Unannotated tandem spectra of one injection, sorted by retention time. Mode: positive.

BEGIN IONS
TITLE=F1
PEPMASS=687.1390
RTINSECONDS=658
380.251 8
389.254 9
409.271 9
438.289 10
447.296 11
467.312 9
505.335 9
563.379 8
621.420 9
667.458 31
667.793 32
668.127 19
679.460 10
687.140 100
END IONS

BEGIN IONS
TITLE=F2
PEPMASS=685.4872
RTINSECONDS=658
447.296 7
563.377 6
621.421 6
667.458 13
667.790 11
679.460 6
681.956 6
682.134 58
682.200 7
682.467 100
682.709 6
682.802 59
683.137 29
683.469 11
END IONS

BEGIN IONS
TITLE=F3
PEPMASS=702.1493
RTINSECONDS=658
117.097 9
389.254 7
402.260 7
431.285 9
433.281 8
438.292 7
447.295 8
460.305 9
489.326 7
496.332 7
563.379 7
679.461 9
682.464 7
702.150 100
END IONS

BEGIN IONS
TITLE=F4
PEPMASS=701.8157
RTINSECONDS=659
117.097 7
389.254 5
402.263 5
431.282 5
433.280 5
438.292 5
447.296 6
460.305 5
505.337 5
563.378 5
621.422 5
665.446 5
679.463 6
701.816 100
END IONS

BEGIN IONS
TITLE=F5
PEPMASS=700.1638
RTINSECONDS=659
117.097 97
389.254 71
431.283 72
433.280 85
438.290 83
447.294 97
491.322 75
505.339 84
621.421 96
665.447 72
679.465 91
696.807 73
697.144 100
697.477 73
END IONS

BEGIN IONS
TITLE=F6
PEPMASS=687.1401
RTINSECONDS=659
380.249 6
389.255 7
409.270 8
438.291 9
447.296 11
467.312 7
496.332 7
505.338 8
621.423 8
667.459 18
667.794 18
668.126 9
679.465 9
687.140 100
END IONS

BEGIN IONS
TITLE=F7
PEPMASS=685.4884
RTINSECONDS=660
389.256 12
438.292 11
447.296 14
505.337 14
563.379 11
621.422 13
667.458 14
667.796 11
679.462 14
682.134 58
682.467 100
682.804 57
683.139 29
683.472 12
END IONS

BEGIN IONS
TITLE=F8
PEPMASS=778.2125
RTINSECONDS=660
99.088 51
115.082 48
117.097 100
157.127 60
175.138 88
233.180 49
447.297 62
461.294 47
505.338 50
621.421 49
679.462 59
737.503 56
774.857 83
775.193 74
END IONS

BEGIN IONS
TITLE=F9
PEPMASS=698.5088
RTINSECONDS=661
117.098 94
389.254 75
402.262 76
431.282 94
433.280 82
438.292 83
447.295 100
460.304 83
489.323 82
505.336 85
563.376 77
621.420 88
665.446 79
679.462 93
END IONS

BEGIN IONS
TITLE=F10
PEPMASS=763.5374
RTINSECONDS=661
99.087 30
115.082 39
117.097 70
157.128 33
175.138 57
439.284 32
447.295 44
679.465 36
716.495 30
737.506 30
760.180 89
760.520 100
760.852 74
761.518 30
END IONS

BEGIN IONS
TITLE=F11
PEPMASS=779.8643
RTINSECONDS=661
117.097 6
175.137 5
432.274 4
438.292 4
447.296 4
467.312 4
490.317 4
519.336 4
548.356 4
563.378 3
621.421 3
679.460 4
737.506 4
779.865 100
END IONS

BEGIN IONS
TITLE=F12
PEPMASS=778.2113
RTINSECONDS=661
117.097 100
157.128 48
175.138 76
233.179 53
438.290 60
447.296 73
490.314 46
505.335 55
548.357 47
563.376 43
621.423 48
679.462 54
737.501 56
774.519 45
END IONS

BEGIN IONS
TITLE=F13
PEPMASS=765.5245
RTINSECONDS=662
117.097 8
175.137 5
389.254 5
409.271 5
439.282 6
447.296 6
468.303 6
497.323 6
526.345 5
555.366 5
621.419 5
679.462 5
737.501 5
765.523 100
END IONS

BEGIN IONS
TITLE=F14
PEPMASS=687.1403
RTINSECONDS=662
117.097 6
380.249 7
389.254 8
409.270 8
438.291 9
447.295 9
467.312 8
496.334 6
505.336 8
563.378 8
621.421 8
667.791 5
679.462 9
687.140 100
END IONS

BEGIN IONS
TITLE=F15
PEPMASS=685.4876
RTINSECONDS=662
380.250 38
389.253 55
409.271 39
438.292 49
447.296 75
467.312 45
496.333 41
505.337 58
563.379 55
621.420 58
679.461 64
682.136 60
682.466 100
682.803 62
END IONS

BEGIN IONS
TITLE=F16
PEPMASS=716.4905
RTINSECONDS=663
117.097 5
389.254 4
409.270 4
419.266 4
424.275 4
447.294 4
453.298 5
467.311 4
482.318 4
505.337 4
621.421 3
679.462 4
709.472 3
716.491 100
END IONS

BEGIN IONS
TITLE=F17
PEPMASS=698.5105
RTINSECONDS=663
117.097 91
389.253 83
409.270 83
431.284 83
433.280 82
438.290 79
447.295 98
460.304 88
489.324 88
505.336 88
563.378 77
621.419 90
665.446 76
679.461 100
END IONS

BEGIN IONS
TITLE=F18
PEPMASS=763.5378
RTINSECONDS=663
117.097 100
175.138 76
233.180 50
409.270 47
439.281 46
447.295 68
497.323 56
505.337 57
563.376 47
621.419 46
679.462 48
737.503 54
760.185 57
760.517 54
END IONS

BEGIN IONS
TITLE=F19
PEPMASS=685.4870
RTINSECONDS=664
117.097 59
380.250 45
389.253 69
409.269 69
438.290 75
447.294 100
467.310 69
496.332 60
505.336 88
525.352 44
563.377 83
621.419 85
679.460 95
682.464 66
END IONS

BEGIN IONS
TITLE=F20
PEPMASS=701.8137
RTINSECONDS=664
117.097 4
389.253 4
431.282 4
433.279 5
438.291 5
447.294 5
460.303 5
467.311 4
489.322 4
505.337 4
563.377 4
621.418 4
679.461 5
701.814 100
END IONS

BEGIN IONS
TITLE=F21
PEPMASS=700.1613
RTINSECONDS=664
117.097 88
175.138 71
389.253 67
431.282 72
433.279 81
438.290 72
447.295 100
467.311 74
491.321 64
505.335 76
563.377 69
621.419 75
665.445 73
679.460 77
END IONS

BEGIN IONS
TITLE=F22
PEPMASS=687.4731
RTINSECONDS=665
117.097 6
380.249 8
389.254 9
409.270 10
438.290 11
447.294 12
467.311 11
496.331 9
505.336 9
525.353 7
563.377 9
621.418 10
679.461 12
687.473 100
END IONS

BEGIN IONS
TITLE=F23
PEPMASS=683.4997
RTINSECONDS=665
117.097 55
175.138 46
380.249 52
389.253 67
409.270 73
438.290 78
447.294 100
467.311 84
496.331 62
505.335 81
525.353 44
563.379 75
621.418 85
679.462 92
END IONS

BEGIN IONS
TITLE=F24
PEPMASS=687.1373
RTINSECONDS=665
117.097 5
380.249 5
389.252 7
409.269 7
438.290 7
447.294 8
467.310 7
496.332 6
505.335 7
525.352 5
563.376 7
621.418 7
679.460 9
687.137 100
END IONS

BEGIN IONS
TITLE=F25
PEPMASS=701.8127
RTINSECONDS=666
117.097 4
409.269 4
431.281 4
438.290 5
447.294 5
460.303 4
467.309 4
489.322 4
505.335 4
563.377 4
621.417 4
665.444 4
679.460 5
701.813 100
END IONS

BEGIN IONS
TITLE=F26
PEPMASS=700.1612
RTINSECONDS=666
117.097 85
175.138 69
389.252 68
402.261 64
431.282 66
433.277 66
438.289 75
447.294 100
467.310 66
505.334 81
563.375 68
621.417 73
665.444 73
679.460 89
END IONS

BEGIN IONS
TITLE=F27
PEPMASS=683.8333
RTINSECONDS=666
117.097 54
175.138 43
380.248 55
389.253 77
409.268 78
438.289 81
447.293 100
467.310 80
496.331 69
505.335 79
525.352 54
563.377 73
621.418 87
679.458 91
END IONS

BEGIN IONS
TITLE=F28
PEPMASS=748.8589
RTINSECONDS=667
117.097 100
175.137 78
438.289 58
446.288 66
447.293 73
463.287 52
475.306 63
505.335 67
533.349 55
563.378 50
621.416 62
679.461 59
737.502 65
745.838 60
END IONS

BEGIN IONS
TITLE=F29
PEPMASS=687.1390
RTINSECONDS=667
117.097 5
380.249 5
389.254 6
409.270 7
438.291 8
447.295 8
467.311 7
496.332 6
505.336 6
525.354 5
563.378 6
621.420 7
679.462 8
687.139 100
END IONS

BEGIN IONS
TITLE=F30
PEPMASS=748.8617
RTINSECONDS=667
117.097 100
175.139 83
405.247 58
417.267 59
446.288 66
447.296 84
475.309 78
504.331 57
505.336 62
563.379 63
621.419 63
679.461 82
695.459 60
737.506 74
END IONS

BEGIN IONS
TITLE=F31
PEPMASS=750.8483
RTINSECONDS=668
117.097 7
409.271 5
417.268 5
438.291 5
446.288 6
447.295 7
467.309 5
475.308 6
504.331 6
562.374 5
563.377 5
679.459 5
737.501 6
750.848 100
END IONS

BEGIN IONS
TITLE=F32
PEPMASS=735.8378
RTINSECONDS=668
117.097 5
175.139 4
419.265 5
424.276 5
438.291 4
447.296 4
453.295 5
467.311 4
482.318 4
511.337 5
679.463 5
687.141 4
709.474 4
735.838 100
END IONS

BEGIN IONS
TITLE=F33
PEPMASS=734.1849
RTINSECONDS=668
117.097 67
175.139 52
419.264 44
424.276 45
447.295 52
453.296 47
467.312 44
482.317 47
679.459 60
686.805 55
687.140 70
730.833 79
731.166 100
731.501 71
END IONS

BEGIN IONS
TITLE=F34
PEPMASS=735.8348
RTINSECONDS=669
117.097 6
395.253 5
409.268 4
419.262 4
424.273 5
438.290 5
447.294 5
453.294 6
482.315 5
511.336 4
679.461 5
687.136 4
709.471 4
735.836 100
END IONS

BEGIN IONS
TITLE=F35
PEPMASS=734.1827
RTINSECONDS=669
117.097 92
175.137 70
419.263 60
447.294 71
453.293 74
482.317 62
505.335 64
679.460 62
686.804 63
687.137 56
709.468 60
730.832 71
731.161 100
731.500 77
END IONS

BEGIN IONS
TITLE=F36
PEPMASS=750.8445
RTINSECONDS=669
117.097 6
409.270 6
417.264 6
446.288 7
447.294 6
475.307 6
504.330 6
505.334 5
533.349 5
563.375 5
621.419 5
679.461 5
737.501 5
750.845 100
END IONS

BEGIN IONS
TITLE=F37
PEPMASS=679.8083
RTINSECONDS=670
117.097 68
175.138 54
233.178 32
380.249 38
389.253 60
409.269 58
438.288 56
447.294 100
467.311 63
496.330 41
505.335 80
525.351 32
563.375 68
621.417 70
END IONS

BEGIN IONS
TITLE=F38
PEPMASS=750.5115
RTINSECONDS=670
117.097 5
409.269 4
417.266 4
438.288 4
446.287 6
447.293 5
467.311 4
475.307 4
496.330 4
505.333 4
621.419 4
679.460 4
737.501 4
750.511 100
END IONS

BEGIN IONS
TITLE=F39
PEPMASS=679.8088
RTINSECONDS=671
117.097 70
175.138 62
233.178 33
380.247 44
389.253 68
409.269 56
438.290 70
447.293 100
467.311 63
496.331 49
505.334 100
525.352 37
563.376 80
621.417 67
END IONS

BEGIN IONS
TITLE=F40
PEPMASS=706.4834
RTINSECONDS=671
409.270 10
438.290 11
447.294 10
467.309 10
621.419 9
679.457 8
686.802 50
687.139 52
687.473 31
687.805 15
702.818 15
703.224 8
703.481 9
706.485 100
END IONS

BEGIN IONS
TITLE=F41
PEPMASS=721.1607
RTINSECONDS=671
117.097 6
175.138 5
402.260 6
431.282 6
447.293 6
460.304 6
489.322 6
505.336 5
518.346 5
679.460 6
701.474 11
701.812 11
702.148 7
721.160 100
END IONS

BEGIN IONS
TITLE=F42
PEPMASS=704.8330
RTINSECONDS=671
438.288 3
447.294 4
467.311 3
679.459 3
686.803 13
687.138 13
687.473 6
701.478 62
701.812 100
702.147 64
702.482 29
702.816 13
703.151 4
703.225 4
END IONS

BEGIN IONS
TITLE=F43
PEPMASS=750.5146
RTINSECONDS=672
117.098 6
417.267 4
438.292 5
446.289 5
447.294 6
467.312 4
475.310 4
504.330 4
505.336 4
533.353 4
563.377 5
679.460 4
737.504 5
750.514 100
END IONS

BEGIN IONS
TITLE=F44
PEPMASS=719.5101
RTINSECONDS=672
117.097 28
175.138 27
409.271 24
433.278 25
447.295 25
460.302 26
467.313 23
679.463 27
701.483 34
701.814 27
716.158 59
716.491 100
716.825 63
717.163 32
END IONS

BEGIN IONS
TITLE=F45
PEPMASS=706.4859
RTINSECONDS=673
389.254 8
409.271 8
438.292 9
447.296 10
467.313 8
505.337 9
621.420 8
679.461 10
686.806 37
687.141 37
687.475 20
687.810 8
702.815 9
706.487 100
END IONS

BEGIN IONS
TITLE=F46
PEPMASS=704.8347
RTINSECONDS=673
438.291 6
447.297 6
467.313 6
505.337 6
621.420 5
679.465 6
686.804 15
687.139 14
687.475 8
701.481 66
701.816 100
702.151 68
702.485 34
702.819 14
END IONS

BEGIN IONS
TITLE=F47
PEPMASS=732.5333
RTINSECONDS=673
117.097 92
175.138 82
409.271 76
424.276 90
438.291 79
447.295 88
453.297 100
482.317 95
505.337 77
511.337 96
540.361 83
621.422 73
679.463 80
706.486 91
END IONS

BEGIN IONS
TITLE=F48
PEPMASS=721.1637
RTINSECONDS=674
117.097 5
409.271 5
431.284 5
433.282 5
438.290 5
447.296 6
460.305 5
467.313 5
489.326 5
496.334 4
505.336 5
621.422 4
679.463 5
721.165 100
END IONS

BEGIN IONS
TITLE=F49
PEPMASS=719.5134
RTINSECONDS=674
117.098 100
175.138 70
409.272 59
433.282 68
447.295 72
460.305 74
489.325 65
505.336 60
621.420 65
665.446 59
679.464 68
716.161 63
716.491 82
716.825 58
END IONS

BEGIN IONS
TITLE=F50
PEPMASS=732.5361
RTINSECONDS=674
117.097 79
175.139 69
424.277 73
438.292 70
447.295 77
453.297 87
467.312 67
482.318 76
505.338 67
511.340 71
621.420 64
679.466 75
706.487 100
706.824 71
END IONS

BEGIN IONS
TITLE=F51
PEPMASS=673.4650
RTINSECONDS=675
87.052 38
115.082 53
117.098 100
157.128 37
175.140 67
233.180 39
389.255 50
447.291 64
505.332 55
563.378 59
670.212 57
670.458 92
670.710 40
670.948 48
END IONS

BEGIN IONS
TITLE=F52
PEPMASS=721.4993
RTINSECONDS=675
117.098 7
389.254 6
402.264 6
409.270 7
431.285 8
438.292 7
447.294 7
460.305 8
467.313 7
489.324 8
496.334 6
621.420 6
679.465 7
721.499 100
END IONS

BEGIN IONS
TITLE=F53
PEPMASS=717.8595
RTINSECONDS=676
117.098 74
175.139 64
389.254 66
402.263 65
409.272 77
431.284 100
433.281 77
438.294 90
447.297 87
460.305 97
467.312 78
489.323 76
621.420 65
679.467 75
END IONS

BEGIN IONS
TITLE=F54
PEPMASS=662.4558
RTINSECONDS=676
99.088 64
115.082 49
117.098 91
175.139 66
438.289 66
446.286 56
496.335 47
511.334 53
533.348 45
621.413 53
659.440 44
659.942 82
660.198 100
660.440 47
END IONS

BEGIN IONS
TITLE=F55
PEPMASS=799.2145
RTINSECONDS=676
99.088 4
117.098 6
157.128 4
175.139 5
409.272 6
432.273 5
438.291 6
467.314 6
496.335 5
505.336 4
679.462 5
737.505 5
795.545 6
799.214 100
END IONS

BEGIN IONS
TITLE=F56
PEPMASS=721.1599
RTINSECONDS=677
117.097 5
402.261 4
409.268 4
431.281 4
433.280 4
438.290 5
447.293 5
460.302 5
467.310 4
489.324 5
505.336 4
518.344 4
679.460 5
721.160 100
END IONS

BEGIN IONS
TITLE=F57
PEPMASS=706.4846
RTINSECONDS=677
389.253 7
409.269 8
438.290 8
447.294 9
467.310 8
496.332 6
505.335 6
525.351 6
563.376 6
621.416 6
679.461 8
686.804 7
687.137 7
706.486 100
END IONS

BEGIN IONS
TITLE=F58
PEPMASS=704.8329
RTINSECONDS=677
389.253 38
409.267 38
438.290 46
447.295 51
467.311 43
496.331 36
505.333 42
563.376 37
621.418 46
679.462 48
686.801 30
701.480 58
701.813 100
702.147 57
END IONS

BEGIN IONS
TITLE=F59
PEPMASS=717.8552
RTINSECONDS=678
117.096 99
402.261 86
409.268 75
431.281 100
433.280 88
438.290 92
447.294 94
460.303 93
467.312 85
489.321 93
518.344 75
563.375 76
621.418 86
679.460 91
END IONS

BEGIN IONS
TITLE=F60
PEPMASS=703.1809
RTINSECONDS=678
117.097 35
380.249 44
389.252 53
409.269 60
438.291 66
447.294 65
467.310 60
496.331 53
505.335 48
525.352 38
563.376 56
621.417 50
679.460 56
701.479 100
END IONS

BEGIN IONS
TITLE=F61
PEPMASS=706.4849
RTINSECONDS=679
117.097 5
380.249 5
389.253 7
409.269 8
438.290 8
447.294 8
467.311 8
496.331 7
505.334 8
525.353 5
563.377 7
621.418 7
679.460 8
706.485 100
END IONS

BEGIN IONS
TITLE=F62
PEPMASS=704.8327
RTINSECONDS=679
380.248 60
389.253 70
409.269 76
438.289 85
447.294 100
467.311 78
496.331 79
505.336 92
563.375 75
621.418 87
679.459 90
701.479 65
701.814 94
702.149 61
END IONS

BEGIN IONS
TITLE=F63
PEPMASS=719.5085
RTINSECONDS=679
117.097 91
175.138 81
409.269 79
431.281 88
433.279 88
438.290 92
447.294 91
460.303 80
467.310 85
489.323 87
505.335 81
563.377 78
621.417 82
679.458 100
END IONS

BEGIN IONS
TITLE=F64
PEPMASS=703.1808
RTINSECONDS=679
117.097 53
380.248 66
389.252 74
409.269 75
438.290 93
447.294 100
467.310 88
496.331 81
505.335 83
525.352 61
563.377 76
621.419 78
679.461 89
701.478 74
END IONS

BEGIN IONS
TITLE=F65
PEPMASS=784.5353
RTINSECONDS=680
99.087 5
117.097 6
175.137 5
409.266 4
438.290 5
439.281 4
447.293 4
467.310 3
468.302 5
497.320 4
526.342 4
679.460 4
737.499 4
784.534 100
END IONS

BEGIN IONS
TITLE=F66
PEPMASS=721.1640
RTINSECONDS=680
117.098 5
409.271 4
431.284 5
433.280 4
438.291 4
447.296 5
460.305 5
467.313 4
489.324 5
496.334 4
505.337 4
621.422 4
679.463 4
721.164 100
END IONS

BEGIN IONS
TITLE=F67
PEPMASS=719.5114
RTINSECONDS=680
117.098 100
389.255 70
402.263 70
431.285 87
433.280 77
438.292 83
447.296 93
460.305 78
467.313 68
489.325 69
505.338 72
563.379 83
621.421 75
679.462 100
END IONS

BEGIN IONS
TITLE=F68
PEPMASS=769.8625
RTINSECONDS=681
117.097 4
389.254 3
409.272 4
417.269 4
438.292 4
446.289 4
447.295 4
467.315 4
496.335 4
504.331 4
721.161 4
721.496 4
737.504 4
769.863 100
END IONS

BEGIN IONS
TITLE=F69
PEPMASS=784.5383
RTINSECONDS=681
117.098 5
157.128 4
175.138 4
409.272 4
410.261 5
438.290 4
439.282 4
447.296 4
467.309 4
468.302 5
497.325 5
526.344 4
584.386 4
784.539 100
END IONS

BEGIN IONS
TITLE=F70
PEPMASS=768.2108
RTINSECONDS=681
117.098 89
175.139 76
438.291 60
446.291 70
447.296 62
467.315 60
475.311 57
505.337 59
621.423 62
679.464 57
721.163 60
764.857 75
765.191 100
765.522 72
END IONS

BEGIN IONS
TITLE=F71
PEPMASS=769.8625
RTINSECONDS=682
99.088 3
117.097 6
389.254 4
409.270 4
417.269 4
438.294 4
446.287 4
467.312 4
475.309 5
504.331 5
505.336 5
533.355 4
679.464 3
769.863 100
END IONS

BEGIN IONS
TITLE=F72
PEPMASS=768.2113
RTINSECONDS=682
117.098 100
157.129 70
175.139 89
409.270 66
438.293 69
446.289 66
447.297 71
467.311 68
475.311 90
505.339 73
562.372 67
621.423 82
721.166 80
737.506 72
END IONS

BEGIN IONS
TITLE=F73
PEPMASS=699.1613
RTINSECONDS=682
117.097 73
175.139 55
380.251 41
389.254 68
409.272 65
438.291 66
447.296 100
467.314 60
496.335 63
505.337 88
525.355 41
563.379 74
621.421 74
679.464 72
END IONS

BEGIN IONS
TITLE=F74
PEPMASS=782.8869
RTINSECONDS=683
99.088 64
117.097 100
175.139 88
381.240 48
409.273 69
438.291 49
439.284 54
447.296 53
468.306 60
505.338 51
555.366 49
563.379 52
621.419 52
737.505 63
END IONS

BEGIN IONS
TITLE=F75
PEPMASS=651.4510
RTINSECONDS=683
117.097 75
133.093 73
175.137 72
393.216 73
409.770 85
438.291 88
446.292 76
447.296 77
496.331 100
525.350 95
547.369 77
621.415 83
625.385 73
649.439 85
END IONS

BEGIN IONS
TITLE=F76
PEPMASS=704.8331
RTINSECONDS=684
117.097 58
175.137 48
380.248 56
389.253 75
409.270 71
438.290 78
447.294 98
467.311 90
496.331 76
505.335 85
525.352 54
563.375 74
621.418 89
679.459 100
END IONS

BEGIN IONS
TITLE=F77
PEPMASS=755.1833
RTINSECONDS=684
117.096 5
424.273 5
438.291 5
447.295 4
453.296 4
482.315 6
496.332 4
511.337 5
540.356 4
679.458 4
706.152 6
706.485 9
706.819 4
755.184 100
END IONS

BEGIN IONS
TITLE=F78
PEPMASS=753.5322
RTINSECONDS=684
117.097 40
175.138 41
424.275 40
438.290 43
447.294 42
453.294 39
482.315 51
706.151 75
706.485 55
706.820 45
737.503 41
750.176 62
750.511 100
750.842 64
END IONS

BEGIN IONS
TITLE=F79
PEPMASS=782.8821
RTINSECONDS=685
99.086 54
117.097 93
157.127 59
175.138 100
233.180 52
409.272 50
438.291 51
447.294 75
467.308 49
497.321 60
505.335 56
526.343 58
679.459 59
737.504 59
END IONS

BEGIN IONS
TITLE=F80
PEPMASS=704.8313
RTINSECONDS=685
117.097 63
175.137 49
380.247 57
389.252 74
409.268 74
438.289 87
447.293 100
467.310 83
496.330 70
505.333 92
525.351 55
563.376 79
621.416 82
679.457 100
END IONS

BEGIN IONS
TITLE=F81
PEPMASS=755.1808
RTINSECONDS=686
117.097 5
395.253 4
409.268 4
438.287 5
447.291 4
453.296 5
467.311 5
482.313 5
496.331 4
511.334 5
706.150 4
706.486 6
737.499 4
755.181 100
END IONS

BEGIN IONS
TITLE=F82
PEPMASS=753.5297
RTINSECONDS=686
117.097 75
175.138 73
395.253 55
409.267 57
447.292 59
453.292 69
482.312 73
511.332 59
706.153 74
706.486 100
706.821 65
709.468 56
737.502 62
750.509 88
END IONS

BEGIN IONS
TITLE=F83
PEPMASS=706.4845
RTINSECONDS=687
380.248 5
389.253 5
409.268 6
438.289 6
447.294 7
467.310 7
467.812 4
496.331 6
505.334 5
525.352 4
563.377 5
621.417 6
679.460 7
706.484 100
END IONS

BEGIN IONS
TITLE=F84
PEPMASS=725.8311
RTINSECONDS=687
389.252 8
409.270 10
438.290 8
447.293 10
496.332 9
505.334 7
554.375 7
706.151 61
706.485 66
706.819 39
707.153 17
722.165 21
722.490 13
725.832 100
END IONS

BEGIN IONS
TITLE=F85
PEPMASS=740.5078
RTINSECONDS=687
117.097 7
431.281 6
438.289 5
447.295 5
460.302 5
467.309 7
489.322 5
621.416 5
665.442 5
720.825 13
721.160 16
721.495 9
737.500 6
740.508 100
END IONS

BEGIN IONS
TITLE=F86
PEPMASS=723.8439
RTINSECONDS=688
409.269 3
438.290 3
447.294 3
467.309 4
679.459 3
706.151 13
706.484 11
706.818 5
720.826 85
721.159 100
721.494 70
721.828 33
722.163 13
722.229 3
END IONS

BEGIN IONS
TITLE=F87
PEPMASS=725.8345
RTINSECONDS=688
389.254 8
409.270 9
438.291 9
447.295 8
467.312 10
496.332 9
621.420 7
679.460 8
706.151 43
706.487 45
706.821 27
707.156 12
722.165 9
725.834 100
END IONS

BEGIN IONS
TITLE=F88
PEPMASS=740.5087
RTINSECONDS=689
175.139 5
409.271 5
431.282 5
438.291 4
460.304 4
467.310 5
489.325 5
496.334 5
518.346 5
720.829 7
721.163 8
721.496 6
737.505 6
740.510 100
END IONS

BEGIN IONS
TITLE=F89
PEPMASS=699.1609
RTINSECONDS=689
117.097 78
175.138 59
380.250 46
389.255 79
409.270 68
438.291 88
447.296 100
467.312 75
496.333 56
505.337 78
525.353 43
563.379 80
621.420 71
679.461 73
END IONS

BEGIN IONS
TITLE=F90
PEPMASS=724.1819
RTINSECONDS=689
409.270 5
438.292 6
447.295 6
505.334 5
679.463 5
706.152 20
706.487 21
706.819 11
720.829 73
721.162 100
721.497 66
721.831 33
722.165 13
722.493 6
END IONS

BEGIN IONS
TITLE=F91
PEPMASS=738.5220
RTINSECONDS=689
117.097 49
409.270 33
431.281 38
438.291 38
447.295 35
467.311 36
505.335 37
621.419 32
665.444 33
721.162 31
735.503 91
735.837 100
736.175 68
736.503 54
END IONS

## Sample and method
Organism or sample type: Mus musculus
Mass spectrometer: impact
Sample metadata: time: day 7 post-infection; method: LC-MS C18 positive ESI, maXis Impact; infection phase: post; material: feces; treatment: Trypanosoma cruzi infection (CL+Luc); extract: 50% methanol; latitude and longitude as deposited: 32.84 N, 117.26 W; health: Chagas disease (infected)
Repository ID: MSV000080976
